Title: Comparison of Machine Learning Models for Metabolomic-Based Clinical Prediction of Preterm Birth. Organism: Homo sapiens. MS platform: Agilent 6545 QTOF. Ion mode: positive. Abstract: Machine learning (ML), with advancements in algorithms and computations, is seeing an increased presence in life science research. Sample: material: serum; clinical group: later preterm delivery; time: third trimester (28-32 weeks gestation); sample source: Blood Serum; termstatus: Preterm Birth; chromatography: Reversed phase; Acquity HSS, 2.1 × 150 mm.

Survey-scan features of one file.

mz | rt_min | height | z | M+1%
91.014 | 0.74 | 2.1e3 | - | -
152.036 | 0.74 | 1.2e3 | - | -
157.083 | 0.74 | 8.8e2 | - | -
126.999 | 0.74 | 1.6e3 | - | -
73.532 | 0.75 | 3.4e3 | - | -
153.033 | 0.75 | 1.0e3 | - | -
161.029 | 0.75 | 6.1e2 | - | -
74.531 | 0.75 | 5.4e2 | - | -
66.018 | 0.76 | 1.0e3 | - | -
74.032 | 0.76 | 7.2e2 | - | -
224.126 | 0.76 | 6.1e2 | - | -
82.014 | 0.76 | 5.4e2 | - | -
68.982 | 0.76 | 9.3e2 | - | -
146.081 | 0.76 | 9.0e2 | - | -
133.097 | 0.76 | 8.7e2 | - | -
130.085 | 0.77 | 3.1e3 | - | -
309.164 | 0.77 | 1.6e3 | - | -
116.070 | 0.77 | 9.5e2 | - | -
310.186 | 0.78 | 8.1e2 | - | -
204.956 | 0.78 | 9.3e2 | - | -
243.940 | 0.78 | 7.5e2 | - | -
331.146 | 0.78 | 6.2e2 | - | -
169.095 | 0.79 | 1.6e3 | - | -
272.944 | 0.79 | 1.2e3 | - | -
156.077 | 0.79 | 1.2e3 | - | -
170.093 | 0.79 | 7.2e2 | - | -
340.930 | 0.79 | 5.9e2 | - | -
608.872 | 0.79 | 5.5e2 | - | -
189.160 | 0.80 | 2.9e3 | 1 | 10
287.069 | 0.80 | 6.9e2 | - | -
212.040 | 0.81 | 9.1e2 | - | -
259.063 | 0.81 | 9.0e2 | - | -
327.050 | 0.82 | 2.7e3 | - | -
177.060 | 0.82 | 5.5e2 | - | -
906.823 | 0.82 | 3.2e3 | - | -
974.810 | 0.82 | 2.5e3 | - | -
668.866 | 0.82 | 1.2e3 | - | -
736.855 | 0.82 | 1.1e3 | - | -
378.898 | 0.82 | 9.2e2 | - | -
446.885 | 0.82 | 9.0e2 | - | -
